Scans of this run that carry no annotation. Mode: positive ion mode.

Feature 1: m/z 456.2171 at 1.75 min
97.063:5 115.075:19 130.051:8 147.076:3 175.078:100 176.083:8 177.076:9 192.104:22 259.079:3 265.120:5 277.082:4 287.100:10

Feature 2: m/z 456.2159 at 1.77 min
69.070:3 97.065:9 115.075:15 116.081:2 130.050:4 175.079:100 176.081:9 177.074:5 192.105:18 193.110:2 270.071:3 287.096:6

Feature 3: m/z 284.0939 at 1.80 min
91.053:5 123.053:4 124.007:4 126.090:14 149.024:100 150.027:8 151.047:9 169.058:4 170.130:7 178.095:4 203.032:4 242.077:5 259.076:7 270.070:5

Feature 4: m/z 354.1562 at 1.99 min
114.065:17 130.063:6 137.060:3 144.100:7 151.039:100 152.041:11 162.053:3 163.040:13 178.086:4 354.158:13

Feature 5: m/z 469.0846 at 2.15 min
149.023:14 150.025:2 162.057:2 246.037:100 247.042:16 248.040:3 267.128:3 383.082:6

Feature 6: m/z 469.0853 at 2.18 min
149.024:36 225.111:4 229.105:6 246.038:100 247.042:19 257.106:4 267.128:6 383.085:5 427.065:4

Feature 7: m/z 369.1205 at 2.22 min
113.024:3 117.034:11 130.064:3 139.037:4 145.027:42 146.032:8 149.060:15 149.106:5 176.070:9 177.054:100 177.099:5 178.057:10 191.091:3 192.065:3 193.051:9 193.101:4 194.084:3 195.066:5 195.112:6

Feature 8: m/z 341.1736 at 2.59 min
85.028:17 117.057:5 135.078:7 136.075:100 137.061:15 137.079:13 144.042:6 144.103:14 147.042:6 151.077:6 162.056:11 163.073:8 164.069:8 166.085:9 167.082:6 167.111:5 168.065:13 180.065:21 264.089:24 265.098:7 282.096:14 341.172:14

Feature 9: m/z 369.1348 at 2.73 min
85.030:3 114.063:3 117.033:3 130.065:100 131.068:6 141.020:3 145.027:12 149.060:4 163.039:6 170.059:4 176.070:62 177.054:36 177.103:3 178.057:4 179.067:3 191.068:3 193.049:3 193.120:10 194.122:5 195.068:3 199.023:6 217.034:3

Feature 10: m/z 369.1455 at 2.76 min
111.043:3 114.063:3 130.065:100 131.068:11 144.080:2 145.029:7 149.061:4 172.073:2 176.070:58 177.056:27 179.070:3 193.120:4 195.064:4 199.022:4 217.036:2

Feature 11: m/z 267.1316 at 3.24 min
84.081:4 91.054:3 105.069:3 119.049:6 120.058:5 132.057:9 133.027:6 134.096:100 135.099:12 148.052:21 151.076:3 154.061:3 160.050:7 161.108:24 162.091:18 163.075:58 164.078:9 176.049:4 191.071:98 192.073:13 197.081:8 197.129:6

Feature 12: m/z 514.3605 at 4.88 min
103.075:8 131.070:45 141.017:15 142.022:6 147.117:4 148.121:4 181.010:5 199.021:22 217.032:100 218.037:6 281.188:5 281.225:7 299.201:13 299.238:20 300.205:14 300.238:7 335.223:4 337.178:7 337.238:5 339.192:49 340.195:12 447.292:5

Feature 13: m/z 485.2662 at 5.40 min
85.029:3 103.040:4 162.112:100 163.115:9 313.216:13 323.200:2 324.162:7 325.218:2 342.178:4 426.195:11 427.206:2

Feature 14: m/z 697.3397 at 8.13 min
123.040:3 209.080:2 239.047:5 337.025:7 393.082:11 394.092:4 525.184:21 526.178:4 581.243:100 582.247:32 583.244:5 637.305:65 638.309:29 639.314:7 659.290:46 660.294:10

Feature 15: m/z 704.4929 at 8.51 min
103.074:10 117.089:10 118.095:6 131.070:100 133.086:7 137.054:5 175.133:13 184.072:12 189.111:17 209.081:7 251.159:5 333.759:5 644.015:8 670.459:12 670.944:5

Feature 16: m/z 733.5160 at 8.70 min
103.075:3 117.091:5 131.069:37 161.117:2 175.130:4 179.104:2 181.084:3 184.073:100 185.075:6 233.173:3 247.155:4 305.128:2 314.269:2 389.133:3

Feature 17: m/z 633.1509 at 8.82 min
164.921:2 223.063:4 224.062:2 225.058:3 226.043:1 227.035:1 283.045:2 285.010:2 286.012:2 287.009:3 299.062:3 300.068:2 301.059:3 355.072:4 356.071:5 357.067:9 358.067:4 359.029:2 361.024:2 371.101:1 373.099:2 633.150:100

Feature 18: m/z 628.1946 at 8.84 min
73.048:9 164.919:7 207.032:6 223.064:52 224.064:8 225.044:22 226.045:8 267.000:14 281.051:15 285.010:39 286.012:9 299.063:47 300.061:12 341.018:7 355.071:100 356.072:30 357.068:18 359.029:24 371.101:18 372.102:7 373.084:6 429.090:8

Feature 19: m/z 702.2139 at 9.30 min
223.064:42 224.063:10 225.044:25 267.001:10 281.053:13 285.010:36 297.081:9 299.062:52 300.063:11 301.062:9 341.016:17 355.070:100 356.071:34 357.069:17 359.030:42 360.030:14 361.030:11 371.100:23 372.106:10 429.089:24 430.092:11 445.120:8

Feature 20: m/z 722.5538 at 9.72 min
123.041:4 137.060:2 177.090:3 181.123:2 184.072:4 185.074:2 211.092:2 253.103:3 255.116:2 267.292:3 271.113:3 273.268:3 284.303:2 329.159:2 367.211:3 379.165:2 385.182:4 403.200:2 538.528:3 539.524:13 557.533:4 722.555:100

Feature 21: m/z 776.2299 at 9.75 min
73.047:8 167.055:8 223.064:36 225.043:11 281.051:11 285.010:20 297.083:10 299.062:46 300.063:13 301.062:9 341.022:10 355.070:100 356.070:31 357.069:17 359.028:38 360.027:9 371.102:34 372.101:11 373.089:7 429.089:22 430.087:9 431.088:8

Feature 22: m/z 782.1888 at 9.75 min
117.091:4 123.042:3 181.081:3 195.101:3 197.079:5 209.083:3 299.063:5 300.059:4 301.055:5 311.146:4 323.153:4 351.177:3 355.069:7 356.074:6 357.067:8 358.070:7 360.032:4 362.019:3 374.102:6 431.092:4 506.109:3 782.186:100

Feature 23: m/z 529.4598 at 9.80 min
89.059:6 109.102:9 123.042:20 133.083:7 137.058:6 165.052:6 177.111:7 181.083:6 193.083:6 195.097:7 197.077:12 209.083:7 237.108:12 267.127:5 327.199:9 339.144:5 527.249:5 527.446:20 529.458:100

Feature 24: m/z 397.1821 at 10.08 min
121.063:100 123.042:53 133.088:61 153.051:34 193.084:48 195.102:40 209.080:79 209.125:38 237.106:46 251.090:50 337.116:35 395.200:38

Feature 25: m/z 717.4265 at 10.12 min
123.042:7 124.048:4 133.085:5 150.062:3 151.113:4 153.050:3 193.160:4 197.082:4 209.081:7 237.110:4 243.134:2 255.121:3 341.165:4 359.164:2 441.219:13 442.219:3 497.279:100 498.285:33 499.284:7 715.571:4 715.619:3 717.424:30

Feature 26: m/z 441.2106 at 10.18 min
114.066:27 121.064:22 123.041:100 133.084:45 137.058:24 165.092:26 177.091:31 179.065:25 193.085:22 209.080:48 251.129:47 295.160:22 297.130:26 439.234:59

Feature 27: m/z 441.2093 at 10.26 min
121.064:59 123.041:39 133.087:68 137.096:23 165.089:37 169.048:21 177.116:24 181.085:47 193.087:41 197.076:38 209.117:24 233.190:39 235.130:32 237.109:100 239.089:26 251.128:52 253.136:32 255.119:22 263.128:25 267.116:23 315.184:25

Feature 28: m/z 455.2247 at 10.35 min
137.061:54 177.089:49 181.084:54 183.063:59 195.100:49 197.077:66 209.080:100 223.091:43 237.109:36 239.150:41 249.115:37 325.163:35 453.215:73

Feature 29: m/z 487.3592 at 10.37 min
121.063:7 123.042:11 123.077:5 124.050:11 137.059:11 165.092:6 197.080:10 209.080:6 223.095:6 255.126:6 485.350:7 487.362:100

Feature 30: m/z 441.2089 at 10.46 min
89.060:24 109.105:25 121.064:46 123.042:100 125.022:29 133.084:34 163.074:30 181.086:33 193.082:31 209.081:25 237.111:52 239.149:25 251.128:26 439.198:24 439.235:33 441.211:25

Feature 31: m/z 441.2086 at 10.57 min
121.062:53 123.042:100 133.086:32 165.091:31 169.046:27 179.103:31 181.083:63 183.063:34 197.076:57 209.076:48 235.132:27 237.109:85 251.087:27 255.120:45 295.156:32 309.130:26 439.253:44

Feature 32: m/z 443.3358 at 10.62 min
114.067:5 121.065:8 123.042:11 133.084:5 165.088:7 197.078:5 221.116:5 223.093:4 277.216:4 279.117:4 315.181:8 441.224:4 441.292:3 443.334:100

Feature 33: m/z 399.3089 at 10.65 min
121.065:17 123.042:19 138.064:5 163.072:5 165.092:7 181.087:7 209.078:11 209.116:5 233.191:8 237.108:8 255.120:5 271.151:9 397.292:9 399.309:100

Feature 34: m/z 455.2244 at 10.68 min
114.066:29 123.041:75 137.060:100 147.045:31 181.085:49 191.065:37 193.082:38 197.079:39 207.098:40 209.076:84 221.116:32 237.110:33 253.136:34 261.126:33 267.122:61 295.121:29 453.256:50 455.229:41

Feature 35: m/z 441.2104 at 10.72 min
89.061:29 121.064:69 123.041:100 124.048:30 125.021:46 133.087:34 137.057:60 165.092:41 177.089:34 179.102:29 181.086:31 193.084:27 197.093:37 225.072:43 233.188:28 237.108:36 255.121:41 267.123:30 295.147:31 315.181:38 439.224:28 439.266:38

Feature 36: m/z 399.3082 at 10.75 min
89.059:7 121.063:17 123.041:7 137.057:5 165.092:9 181.083:6 197.079:8 209.077:8 233.192:7 251.084:5 271.112:4 271.155:9 397.213:4 397.303:4 399.310:100

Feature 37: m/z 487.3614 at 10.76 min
123.039:7 123.081:6 133.086:5 137.058:9 165.054:5 165.093:10 181.081:8 197.076:7 209.078:5 233.190:8 253.140:5 267.120:5 277.218:5 431.352:5 487.359:100

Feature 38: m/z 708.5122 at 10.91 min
439.201:13 440.211:3 495.266:78 496.269:26 497.272:5 551.330:100 552.332:36 553.337:8 607.392:93 608.394:41 609.400:10 663.455:78 664.459:41 665.463:9 687.477:4 708.512:19

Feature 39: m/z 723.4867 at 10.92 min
439.203:6 495.266:34 496.270:11 497.272:2 551.329:38 552.331:13 553.336:2 607.392:36 608.395:13 609.398:2 663.455:23 664.456:11 665.460:3 685.436:100 686.440:31 687.442:4

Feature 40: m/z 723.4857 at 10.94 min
439.202:5 495.265:23 496.268:7 551.328:27 552.330:10 607.392:22 608.394:11 609.396:2 663.454:16 664.456:7 665.467:2 685.435:100 686.438:30 687.445:4

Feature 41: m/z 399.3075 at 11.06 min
114.066:7 121.066:10 123.042:14 137.054:4 165.089:6 181.083:5 195.099:4 209.080:14 233.194:7 271.153:7 397.216:6 399.306:100

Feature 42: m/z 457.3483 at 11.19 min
121.063:5 123.040:12 137.057:9 165.050:6 181.084:7 209.076:7 235.093:5 237.111:11 251.128:5 255.115:7 283.118:5 455.219:7 457.350:100

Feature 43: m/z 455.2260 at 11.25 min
89.062:31 123.041:72 177.084:36 181.084:45 183.067:52 193.088:41 197.081:35 209.082:100 225.077:35 249.107:33 253.137:45 323.149:32 325.163:60 395.168:33 453.240:60 453.351:32

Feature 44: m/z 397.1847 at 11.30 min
121.066:77 123.041:100 133.088:60 179.108:46 183.060:46 267.121:77 337.162:46 397.179:81

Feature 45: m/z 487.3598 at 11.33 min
97.067:4 123.039:10 197.073:4 249.107:4 485.352:5 487.362:100

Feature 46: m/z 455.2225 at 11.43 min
123.043:47 161.094:45 183.061:56 191.030:39 191.068:52 195.101:49 209.080:100 221.076:54 223.094:63 235.093:45 237.108:71 251.123:50 267.120:71 453.206:39 455.227:60

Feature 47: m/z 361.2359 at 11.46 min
361.236:100

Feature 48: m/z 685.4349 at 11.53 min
123.043:19 137.057:6 139.075:10 164.082:7 179.109:6 193.083:6 253.105:6 255.083:5 281.136:6 283.120:6 311.146:11 683.331:7 683.635:40 685.437:100

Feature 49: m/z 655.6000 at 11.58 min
123.043:2 137.055:3 181.085:3 197.078:3 209.079:4 251.124:3 271.117:2 323.146:2 653.337:3 653.407:2 653.584:3 655.599:100

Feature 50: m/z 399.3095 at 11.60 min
121.066:6 123.041:7 165.089:5 179.066:4 182.084:4 221.118:5 271.155:5 311.142:5 399.309:100

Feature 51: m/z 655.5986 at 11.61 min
179.069:7 181.082:4 183.066:5 195.094:6 197.079:5 207.105:6 209.078:12 251.130:5 253.105:5 255.120:5 267.116:5 293.138:5 353.151:5 653.591:4 655.599:100

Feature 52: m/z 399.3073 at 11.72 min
121.063:11 123.041:16 137.057:8 181.082:5 193.085:5 197.074:5 209.072:6 237.110:8 399.309:100

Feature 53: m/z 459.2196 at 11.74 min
123.041:12 137.055:11 195.099:5 197.081:11 237.109:5 253.150:5 457.229:8 457.350:100

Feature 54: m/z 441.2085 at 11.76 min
77.039:31 121.063:57 123.042:100 147.077:31 181.083:52 193.083:41 195.100:42 197.078:52 209.075:41 237.112:76 251.125:44 253.140:33 255.120:39 295.149:57 312.150:29 439.233:63

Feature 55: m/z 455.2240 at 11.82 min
121.063:45 123.041:100 181.080:29 193.082:67 195.101:47 197.079:28 209.079:57 223.096:54 267.118:47 323.145:28 453.218:36 453.243:51

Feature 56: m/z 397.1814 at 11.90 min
123.041:49 164.078:33 181.088:31 183.056:35 209.077:100 223.094:31 237.113:38 249.110:40 251.123:31 395.168:31 397.177:30

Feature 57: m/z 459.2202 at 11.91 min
123.042:20 137.057:6 165.051:8 181.082:8 195.100:9 197.080:8 237.105:8 255.119:6 267.118:5 457.259:6 457.351:100

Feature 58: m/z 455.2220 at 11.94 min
123.042:100 137.055:55 181.082:65 195.098:42 197.078:66 209.078:52 221.077:44 223.096:60 237.108:56 266.109:45 267.121:58 295.147:44 453.206:41

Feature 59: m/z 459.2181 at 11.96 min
123.043:14 137.058:10 181.085:6 197.076:14 223.098:5 237.108:9 255.121:11 269.136:6 457.279:6 457.349:100

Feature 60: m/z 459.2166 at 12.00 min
123.041:18 179.064:9 183.060:5 193.081:9 197.076:14 255.122:7 269.134:7 457.349:100

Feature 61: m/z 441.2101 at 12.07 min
121.062:36 123.040:61 179.065:30 181.088:45 193.085:34 221.116:43 223.093:44 235.128:43 237.112:100 253.142:33 255.123:81 267.122:26 295.148:29 439.228:42

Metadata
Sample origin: Homo sapiens
Acquired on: maXis
Material: urine
Treatment: storage in freezer for 3 months
Study: Urine Storage Study 5.16.22
